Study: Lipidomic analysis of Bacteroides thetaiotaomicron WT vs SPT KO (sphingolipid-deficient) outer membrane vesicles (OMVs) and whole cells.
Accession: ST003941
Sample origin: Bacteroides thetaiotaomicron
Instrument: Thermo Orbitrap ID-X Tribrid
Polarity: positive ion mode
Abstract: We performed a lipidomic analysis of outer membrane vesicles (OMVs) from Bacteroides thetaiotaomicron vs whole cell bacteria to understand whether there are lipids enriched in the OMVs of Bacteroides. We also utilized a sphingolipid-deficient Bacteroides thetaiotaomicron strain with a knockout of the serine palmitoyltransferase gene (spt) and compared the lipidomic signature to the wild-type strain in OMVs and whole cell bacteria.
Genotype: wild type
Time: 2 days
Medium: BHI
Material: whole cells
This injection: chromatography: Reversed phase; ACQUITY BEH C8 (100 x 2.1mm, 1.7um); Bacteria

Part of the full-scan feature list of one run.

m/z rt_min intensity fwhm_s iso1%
591.460 7.38 2.0e5 7 38
548.434 7.38 1.5e5 6 40
457.272 7.38 1.5e5 7 40
577.444 7.38 9.8e4 7 31
810.549 7.39 2.4e5 6 48
842.576 7.39 2.4e5 3 42
467.292 7.40 2.0e5 2 35
798.514 7.41 1.9e5 3 -
445.310 7.41 1.9e5 3 29
918.499 7.41 8.6e4 2 -
534.413 7.41 2.9e5 3 36
967.458 7.41 7.9e4 2 -
551.428 7.42 1.9e5 4 -
751.452 7.42 1.5e5 2 107
694.502 7.42 1.3e5 3 -
817.523 7.42 1.1e5 1 -
735.505 7.42 1.1e5 3 -
813.513 7.43 3.4e5 3 45
592.455 7.43 3.1e5 2 38
796.534 7.43 1.7e5 3 -
748.444 7.43 1.6e5 5 -
769.940 7.43 1.3e5 5 -
1070.656 7.43 1.1e5 3 -
226.180 7.43 9.4e4 35 -
745.370 7.43 8.2e4 4 -
1139.232 7.43 8.1e4 4 -
740.963 7.43 4.4e5 4 47
1309.827 7.43 2.9e5 3 86
1303.885 7.43 2.9e5 2 92
1052.183 7.43 2.6e5 3 -
1040.189 7.43 2.5e5 3 150
1306.817 7.43 2.2e5 2 -
804.365 7.43 2.0e5 4 -
1304.312 7.43 2.0e5 2 124
1062.170 7.43 1.9e5 3 172
1295.827 7.43 1.6e5 2 144
1354.418 7.43 1.6e5 2 -
1384.885 7.43 1.3e5 2 -
1372.889 7.43 1.3e5 2 184
694.887 7.43 1.1e5 2 -
1354.919 7.43 8.8e4 2 -
988.650 7.43 8.6e4 2 -
1479.914 7.43 8.3e4 4 -
735.889 7.43 8.2e4 2 -
735.460 7.43 8.1e4 3 -
671.419 7.43 8.0e4 2 -
1460.944 7.43 7.4e4 3 -
1262.855 7.44 5.8e5 2 115
680.497 7.44 5.1e5 3 40
974.118 7.44 4.4e5 3 136
663.400 7.44 3.9e5 3 70
574.447 7.44 3.9e5 4 36
790.349 7.44 3.7e5 3 39
681.386 7.44 3.6e5 3 83
742.395 7.44 3.5e5 3 53
1303.811 7.44 3.4e5 2 72
1284.837 7.44 3.2e5 3 149
1051.180 7.44 2.9e5 3 104
655.950 7.44 2.9e5 2 84
966.135 7.44 2.6e5 2 91
971.110 7.44 2.5e5 2 79
982.101 7.44 2.5e5 2 108
1292.820 7.44 2.4e5 2 92
977.658 7.44 2.3e5 2 -
796.366 7.44 2.3e5 3 38
1282.330 7.44 2.2e5 2 225
1350.907 7.44 2.2e5 2 131
1254.873 7.44 2.0e5 2 171
1361.899 7.44 1.9e5 3 150
1280.897 7.44 1.8e5 2 -
758.446 7.44 1.7e5 4 51
1392.365 7.44 1.5e5 3 -
1059.163 7.44 1.5e5 3 90
1441.968 7.44 1.5e5 5 99
1365.408 7.44 1.4e5 2 -
764.350 7.44 1.4e5 3 -
832.338 7.44 1.4e5 3 -
271.227 7.44 1.3e5 4 -
1457.933 7.44 1.3e5 4 -
1052.684 7.44 1.2e5 2 -
719.428 7.44 1.2e5 3 -
696.367 7.44 1.1e5 3 -
689.456 7.44 1.1e5 11 -
510.488 7.44 1.1e5 3 -
810.382 7.44 1.0e5 5 -
1019.604 7.44 9.3e4 3 -
730.976 7.44 9.3e4 4 -
1395.372 7.44 9.2e4 2 -
1016.095 7.44 8.9e4 2 128
955.646 7.44 8.4e4 2 -
1191.911 7.44 8.2e4 3 -
712.872 7.44 8.0e4 2 -
746.367 7.44 7.5e4 3 -
1273.846 7.44 4.5e5 2 127
670.395 7.44 4.0e5 3 69
720.518 7.44 3.4e5 11 40
1276.853 7.44 2.8e5 2 112
966.667 7.44 2.1e5 2 113
660.894 7.44 1.9e5 2 -
1380.873 7.44 1.9e5 2 100
723.387 7.44 1.7e5 3 -
1294.925 7.44 1.6e5 2 82
1288.346 7.44 1.4e5 2 -
978.160 7.44 1.3e5 2 -
1343.427 7.44 1.3e5 2 -
697.394 7.44 1.1e5 3 74
666.939 7.44 1.1e5 3 89
1281.397 7.44 1.0e5 2 -
1369.883 7.44 9.3e4 2 161
1000.087 7.44 8.7e4 3 139
734.396 7.44 8.1e4 4 -
740.461 7.45 3.9e5 4 -
985.109 7.45 2.7e5 3 105
694.385 7.45 2.0e5 3 -
769.441 7.45 1.6e5 8 -
1307.320 7.45 1.1e5 3 -
805.368 7.45 1.1e5 3 -
349.673 7.45 1.0e5 5 -
872.353 7.45 9.7e4 4 -
593.475 7.46 1.5e5 5 -
1458.937 7.46 1.1e5 4 -
858.337 7.46 9.8e4 3 -
1336.878 7.46 8.2e4 5 -
1480.919 7.46 8.1e4 4 -
1047.640 7.46 7.9e4 5 -
729.972 7.46 4.8e5 5 53
583.468 7.46 2.5e5 5 -
521.457 7.46 2.2e5 8 -
781.487 7.46 1.5e5 7 57
702.214 7.46 1.5e5 2 61
1025.657 7.46 1.3e5 5 110
1446.911 7.46 9.7e4 2 -
1347.869 7.46 9.6e4 2 88
748.946 7.46 9.4e4 5 69
742.500 7.46 9.3e4 5 -
356.352 7.46 7.8e4 15 -
1036.648 7.47 1.3e5 5 138
553.483 7.47 8.9e4 7 -
285.242 7.48 2.9e5 3 -
647.460 7.48 1.4e5 4 38
1113.710 7.48 1.2e5 4 173
798.593 7.48 1.2e5 2 -
471.404 7.48 9.4e4 3 -
732.518 7.48 8.1e4 3 -
1045.133 7.48 8.0e4 2 -
243.196 7.48 2.0e5 2 -
734.533 7.48 1.7e5 4 47
625.479 7.48 1.5e5 5 51
1124.701 7.48 1.2e5 5 139
804.496 7.48 1.1e5 5 -
1135.691 7.48 1.0e5 2 113
700.453 7.48 9.2e4 5 -
724.532 7.48 7.9e4 10 -
665.475 7.48 7.9e4 3 -
937.391 7.49 2.6e5 9 48
743.916 7.49 1.3e5 5 109
1428.871 7.49 1.2e5 5 96
1198.222 7.49 1.2e5 5 86
667.466 7.49 1.2e5 4 -
866.471 7.49 1.2e5 5 -
1143.675 7.49 9.3e4 5 126
672.494 7.49 9.3e4 5 -
722.553 7.49 7.6e4 6 -
788.460 7.50 5.6e5 3 75
714.939 7.50 4.3e5 5 76
650.512 7.50 4.3e5 6 -
1412.905 7.50 3.4e5 4 82
1234.916 7.50 3.3e5 3 67
572.525 7.50 2.3e5 3 45
725.930 7.50 2.2e5 4 69
645.484 7.50 1.5e5 3 60
1183.690 7.50 1.4e5 3 63
867.454 7.50 1.1e5 5 43
508.436 7.50 1.0e5 5 -
1132.684 7.50 8.2e4 4 91
1256.896 7.50 8.1e4 3 -
1194.681 7.50 7.7e4 3 133
1238.691 7.50 7.6e4 5 -
799.451 7.50 3.4e5 4 82
546.473 7.50 2.3e5 3 33
299.258 7.50 2.2e5 3 -
692.486 7.50 1.8e5 4 -
1099.179 7.50 1.7e5 4 110
1434.887 7.50 1.3e5 5 72
1121.159 7.50 1.1e5 3 110
1421.389 7.50 8.8e4 2 -
1403.937 7.50 8.2e4 2 64
1118.152 7.50 8.0e4 3 153
827.540 7.50 7.6e4 4 -
875.421 7.51 5.0e5 8 51
810.442 7.51 3.4e5 4 60
951.407 7.51 1.9e5 5 -
754.907 7.51 1.5e5 4 88
1172.699 7.51 1.5e5 3 116
1110.170 7.51 1.5e5 4 140
1187.231 7.51 1.3e5 4 119
1129.645 7.51 1.0e5 3 -
737.423 7.51 8.7e4 3 -
1202.664 7.51 7.7e4 2 -
813.450 7.52 4.5e5 8 36
